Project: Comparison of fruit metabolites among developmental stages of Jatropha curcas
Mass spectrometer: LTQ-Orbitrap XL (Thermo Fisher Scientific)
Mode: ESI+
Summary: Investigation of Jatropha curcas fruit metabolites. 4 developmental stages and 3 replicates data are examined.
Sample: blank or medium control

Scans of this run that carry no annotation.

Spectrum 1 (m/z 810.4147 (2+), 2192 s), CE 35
>33%: [680.1653, 736.6696]
8-33%: [666.3364, 681.0565, 723.1442, 737.4611, 788.5800, 801.7813, 802.4764, 1164.3933, 1165.4972]
<8%: [308.1762, 456.2137, 665.6273, 722.3784, 727.6328, 728.5018, 787.8622, 793.2666, 794.0383, 994.3658, 995.3727, 1065.4348, 1066.4736, 1166.5446, 1221.4727, 1222.5591, 1223.4442]

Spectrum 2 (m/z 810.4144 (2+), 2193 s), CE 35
>33%: [680.0675, 736.3331, 737.0786]
8-33%: [666.0940, 680.8975, 722.3268, 723.1263, 787.8268, 788.4936, 793.8360, 801.6419, 994.4645, 1065.4502, 1164.4304, 1165.4741, 1221.5095, 1222.5419]
<8%: [308.2231, 456.2061, 538.2946, 671.1782, 681.5849, 727.6725, 728.4114, 738.1011, 792.8646, 1066.4834, 1166.4412]

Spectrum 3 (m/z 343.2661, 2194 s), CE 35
>33%: [325.2652]
8-33%: [326.2705]
<8%: [307.0935]

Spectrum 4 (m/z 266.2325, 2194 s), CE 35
>33%: [248.9743]
8-33%: [247.1533]

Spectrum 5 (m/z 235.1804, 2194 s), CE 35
>33%: [86.0797, 87.1123, 166.0793]
8-33%: [151.0074]
<8%: [221.1767]

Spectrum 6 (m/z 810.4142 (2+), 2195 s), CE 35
>33%: [680.0165, 736.5778]
8-33%: [681.0191, 722.6164, 737.6022, 787.8198, 788.5135, 801.7432, 1164.5416, 1165.4985]
<8%: [308.1835, 456.2192, 665.7875, 666.6759, 723.4869, 728.1307, 793.1924, 794.0521, 994.4243, 995.4930, 1065.5110, 1066.4529, 1166.4828, 1221.5315, 1222.5287]

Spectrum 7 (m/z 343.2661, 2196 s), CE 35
>33%: [325.2578]
8-33%: [324.3733, 326.2310]
<8%: [307.3823]

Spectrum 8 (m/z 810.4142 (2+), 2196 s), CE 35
>33%: [679.8393, 680.5654, 736.3664, 737.1519, 801.9843]
8-33%: [665.8045, 666.4268, 722.6631, 787.8421, 788.6634, 1065.4080, 1066.4607, 1164.4993, 1165.4829, 1166.4690, 1221.6307]
<8%: [308.2249, 456.2704, 667.0560, 681.6728, 723.7159, 727.6967, 793.2313, 793.8531, 794.5732, 994.3818, 1222.5691, 1223.6057]

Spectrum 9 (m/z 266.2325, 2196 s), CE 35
>33%: [248.8977]
<8%: [202.0107, 238.0326, 257.2325]

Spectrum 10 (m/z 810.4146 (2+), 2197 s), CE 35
>33%: [680.0827, 736.5735]
8-33%: [666.1247, 681.0633, 722.5451, 737.5353, 788.5780, 801.7330, 1065.4430, 1164.4196, 1165.5334]
<8%: [308.1277, 666.9070, 671.2240, 723.5447, 727.9236, 787.7828, 792.9035, 793.6752, 802.5458, 994.4243, 995.4091, 1066.4456, 1166.5439, 1221.4911, 1222.4526, 1223.4818]

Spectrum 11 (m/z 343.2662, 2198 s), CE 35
>33%: [325.2138]
<8%: [326.1921]

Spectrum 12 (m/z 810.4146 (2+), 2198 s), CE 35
>33%: [736.8156]
8-33%: [679.8432, 680.4466, 681.1475, 722.6304, 736.0981, 788.1052, 802.0325, 1164.4836, 1165.4597]
<8%: [665.7979, 666.6523, 723.4354, 728.1857, 789.1265, 793.2111, 793.9584, 801.4114, 994.4276, 1065.4858, 1066.4890, 1166.5135, 1221.4736, 1222.5134, 1223.5741]

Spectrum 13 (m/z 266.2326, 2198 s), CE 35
>33%: [248.2991, 249.1572]
<8%: [202.0673, 238.0173]

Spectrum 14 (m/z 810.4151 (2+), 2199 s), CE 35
>33%: [736.5778]
8-33%: [679.8270, 680.5657, 722.5954, 737.4973, 788.1050, 801.7449, 1164.4409, 1165.5084, 1221.4373]
<8%: [308.2738, 456.1711, 665.9108, 666.5541, 723.4442, 727.7602, 728.6501, 788.9850, 793.5468, 802.7115, 994.4317, 995.3987, 1065.4515, 1066.4995, 1166.5286, 1222.5067, 1223.5118]

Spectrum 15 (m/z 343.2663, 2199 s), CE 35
>33%: [325.2656]
<8%: [307.2767, 326.2261]

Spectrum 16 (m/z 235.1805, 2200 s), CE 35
>33%: [86.0793]
8-33%: [166.1282]
<8%: [87.1176, 151.0081]

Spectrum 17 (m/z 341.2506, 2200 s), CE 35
>33%: [323.2377]
<8%: [121.1078, 135.1632, 247.2852, 305.2869]

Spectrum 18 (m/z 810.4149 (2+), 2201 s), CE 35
>33%: [680.0682, 736.3383, 737.1193]
8-33%: [666.0892, 681.0113, 722.6624, 788.1121, 801.8083, 1065.3594, 1066.4329, 1164.4237, 1165.5183, 1221.4731]
<8%: [308.2141, 456.2261, 666.9293, 723.6059, 727.7612, 789.1685, 792.8573, 793.5041, 794.1468, 802.4427, 994.3654, 995.4504, 1166.4873, 1222.5961, 1223.5597]

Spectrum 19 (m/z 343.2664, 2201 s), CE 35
>33%: [325.2509]
8-33%: [324.3887]
<8%: [307.2850, 326.3549]

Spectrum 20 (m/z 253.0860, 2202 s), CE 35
>33%: [151.0591]
8-33%: [129.0221, 152.0576, 225.1528, 235.0914, 238.0963]
<8%: [103.1021, 123.0492, 157.1802, 167.1854, 168.8556, 179.1337, 184.9881, 197.0900, 207.1772, 211.1115, 217.1299, 239.1545]

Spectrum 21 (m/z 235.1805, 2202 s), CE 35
>33%: [86.0867, 87.1027, 166.0674]
8-33%: [151.0925]
<8%: [221.2481]

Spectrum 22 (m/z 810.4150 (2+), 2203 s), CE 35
>33%: [680.0443, 736.5906]
8-33%: [666.0758, 681.1044, 722.5477, 737.5353, 788.5372, 801.8419, 1065.3728, 1164.5242, 1165.4949, 1221.5203]
<8%: [308.1646, 456.2276, 538.2650, 667.0532, 723.6332, 728.1138, 787.7569, 793.2006, 793.9378, 994.4620, 1066.4163, 1166.5244, 1222.5641]

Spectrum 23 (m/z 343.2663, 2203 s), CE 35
>33%: [325.2567]
<8%: [307.2817, 326.3737]

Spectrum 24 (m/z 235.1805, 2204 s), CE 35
>33%: [86.0892, 166.0819]
8-33%: [87.0971, 151.1516]
<8%: [221.1103]

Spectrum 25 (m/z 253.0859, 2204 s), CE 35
>33%: [151.0753]
8-33%: [129.0399, 225.1458, 238.1777]
<8%: [122.9545, 152.1169, 179.0811, 185.1124, 197.1843, 235.0723]

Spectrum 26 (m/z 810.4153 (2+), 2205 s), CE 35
>33%: [680.1073, 736.6244]
8-33%: [666.0569, 681.1202, 722.6743, 737.4658, 788.1028, 801.8738, 1164.4911, 1165.5374, 1221.5059]
<8%: [308.1727, 456.2875, 667.0914, 723.6793, 727.9886, 738.0831, 789.0359, 793.1673, 793.9594, 994.4487, 1065.3965, 1066.4438, 1166.6106, 1222.5427]

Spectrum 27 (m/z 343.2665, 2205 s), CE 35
>33%: [325.2062]
<8%: [307.1161]

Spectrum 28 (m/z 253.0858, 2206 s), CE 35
>33%: [150.9911]
8-33%: [129.1124, 152.0818, 238.1100]
<8%: [103.0244, 167.0355, 197.1329, 225.0887, 239.1476]

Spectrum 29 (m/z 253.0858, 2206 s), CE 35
>33%: [151.0240]
8-33%: [129.1223, 152.0837, 225.1861, 238.1072]
<8%: [103.1108, 130.1712, 167.2123, 179.0193, 185.1368, 197.0873, 239.1535]

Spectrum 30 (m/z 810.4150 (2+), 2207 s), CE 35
>33%: [736.5568]
8-33%: [665.8206, 666.6409, 679.7901, 680.5162, 722.6456, 737.5429, 788.0920, 801.7418, 1065.3728, 1164.5087, 1165.5582]
<8%: [308.2092, 681.5208, 723.7385, 727.6293, 789.0720, 792.8195, 793.5834, 802.4781, 994.2789, 995.4219, 1066.4734, 1166.4595, 1221.5636, 1222.4998, 1223.4631]

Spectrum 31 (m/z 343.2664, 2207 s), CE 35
>33%: [325.2049]
<8%: [307.2196]

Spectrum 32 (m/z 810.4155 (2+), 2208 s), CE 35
>33%: [679.7639, 680.5455, 736.3255, 737.0095]
8-33%: [665.7698, 666.5632, 722.6323, 788.0729, 793.0714, 801.7243, 1065.3717, 1164.4254, 1165.4224, 1221.5408, 1222.6038]
<8%: [308.2493, 456.1852, 681.4313, 723.5625, 727.6956, 737.9774, 780.1728, 789.0482, 794.0519, 802.5693, 994.3762, 1066.4834, 1166.3990]

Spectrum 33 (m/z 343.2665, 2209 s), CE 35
>33%: [325.1677]
<8%: [307.3602]

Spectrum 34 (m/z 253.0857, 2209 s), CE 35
>33%: [151.0538]
8-33%: [129.0573, 152.1788, 238.1768]
<8%: [103.0747, 123.0973, 167.1910, 179.2084, 185.2045, 197.2132, 225.0868, 239.2002]

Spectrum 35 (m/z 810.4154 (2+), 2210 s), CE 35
>33%: [680.0545, 736.3849, 737.0703]
8-33%: [666.0513, 681.0925, 722.6021, 788.1053, 801.7492, 1065.4491, 1164.4060, 1165.4963, 1221.5177]
<8%: [308.1935, 456.1705, 667.0230, 723.6149, 727.8854, 738.0121, 789.0648, 792.8830, 793.7346, 794.4904, 802.5351, 994.3533, 995.3630, 1066.4573, 1166.4949, 1222.5013]

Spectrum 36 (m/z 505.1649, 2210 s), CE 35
>33%: [253.1163]
<8%: [487.2590]

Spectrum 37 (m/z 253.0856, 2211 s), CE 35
>33%: [151.0125]
8-33%: [129.1147, 225.1478, 238.1040]
<8%: [103.1206, 152.1448, 167.0757, 169.2172, 179.1990, 182.0970, 197.1993, 239.0782]

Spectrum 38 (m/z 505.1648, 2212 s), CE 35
>33%: [253.1222]

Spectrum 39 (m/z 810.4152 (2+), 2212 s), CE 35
>33%: [680.0527, 736.3773, 737.0513, 1164.4666]
8-33%: [666.0572, 681.0596, 722.6270, 738.0174, 788.0880, 789.1029, 793.0916, 802.0645, 1065.4960, 1066.4750, 1165.4574, 1221.5836]
<8%: [308.3177, 456.1733, 538.3040, 666.9777, 728.1028, 794.0519, 801.4011, 994.3377, 995.5540, 1166.4857, 1222.5375, 1223.6598]

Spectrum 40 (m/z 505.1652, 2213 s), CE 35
>33%: [253.1268]

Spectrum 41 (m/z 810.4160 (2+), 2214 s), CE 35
>33%: [736.5595]
8-33%: [666.1515, 679.8511, 680.4606, 681.0737, 737.5112, 787.7519, 788.5801, 801.9080, 1065.5211, 1164.4291, 1165.5051]
<8%: [308.2517, 456.2804, 555.3181, 722.3676, 723.0134, 723.7544, 727.6583, 793.1100, 794.0126, 994.4053, 995.3860, 1066.4391, 1166.5328, 1221.4946, 1222.5004]

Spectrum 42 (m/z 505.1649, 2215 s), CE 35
>33%: [253.1020]

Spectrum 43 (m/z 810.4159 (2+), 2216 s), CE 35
>33%: [679.8415, 736.5969]
8-33%: [666.1380, 680.5077, 722.6151, 737.4738, 788.0828, 801.7869, 802.5246, 1065.4381, 1164.4880, 1165.4600, 1221.5437]
<8%: [308.2545, 727.6740, 788.9312, 792.7012, 793.5864, 994.3831, 995.4465, 1066.5104, 1166.5103, 1222.5452]

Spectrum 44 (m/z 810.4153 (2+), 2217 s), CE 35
>33%: [736.8559]
8-33%: [666.0055, 679.7868, 680.5240, 723.0716, 736.1690, 788.0219, 802.0778, 1164.4844, 1165.4615]
<8%: [308.2682, 456.3535, 666.9623, 681.5389, 722.3784, 728.1119, 789.1290, 793.1730, 794.0661, 801.3285, 994.3699, 995.4190, 1065.3883, 1066.4996, 1166.4407, 1221.4784, 1222.5948, 1223.4547]

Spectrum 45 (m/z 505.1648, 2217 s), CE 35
>33%: [253.0621]
<8%: [486.4691, 487.3229]

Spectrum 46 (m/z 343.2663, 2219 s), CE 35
>33%: [325.2479]
<8%: [307.2907, 326.2877]

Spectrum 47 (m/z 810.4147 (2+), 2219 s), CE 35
>33%: [680.0555, 736.5644]
8-33%: [665.7823, 666.4566, 737.4728, 787.9984, 801.7651, 802.3896, 1164.4150, 1165.4808, 1221.5310]
<8%: [308.1831, 680.9654, 722.3382, 722.9880, 728.1218, 788.8425, 793.2291, 994.3865, 1065.4012, 1066.4856, 1166.5768, 1222.5120]

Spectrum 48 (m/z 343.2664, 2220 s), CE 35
>33%: [325.2782]
<8%: [307.2499, 326.2547]

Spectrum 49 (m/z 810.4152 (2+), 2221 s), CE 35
>33%: [680.0501, 736.3138, 736.9874, 788.0934, 802.0391, 1164.4971]
8-33%: [666.0427, 680.8955, 722.4067, 723.0464, 801.3267, 1065.4015, 1066.4242, 1165.4729, 1221.5251, 1222.5702]
<8%: [308.3166, 439.2993, 456.1934, 538.2685, 671.1625, 727.5590, 789.1330, 792.7510, 793.5463, 994.4898, 995.4957, 1166.4869]

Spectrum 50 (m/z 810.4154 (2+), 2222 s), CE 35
>33%: [680.1026, 736.3098, 736.9130, 1164.3760]
8-33%: [666.1042, 681.0253, 722.3286, 723.1155, 737.5613, 787.8430, 788.5436, 793.1205, 801.7498, 1065.4797, 1165.4485, 1166.5171, 1221.4841, 1222.4895]
<8%: [308.2235, 456.2151, 666.9313, 727.5787, 728.4524, 794.0801, 802.5734, 994.3615, 1066.4663, 1223.4092]

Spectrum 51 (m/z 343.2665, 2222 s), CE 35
>33%: [325.2746]
<8%: [307.1986, 326.2570]
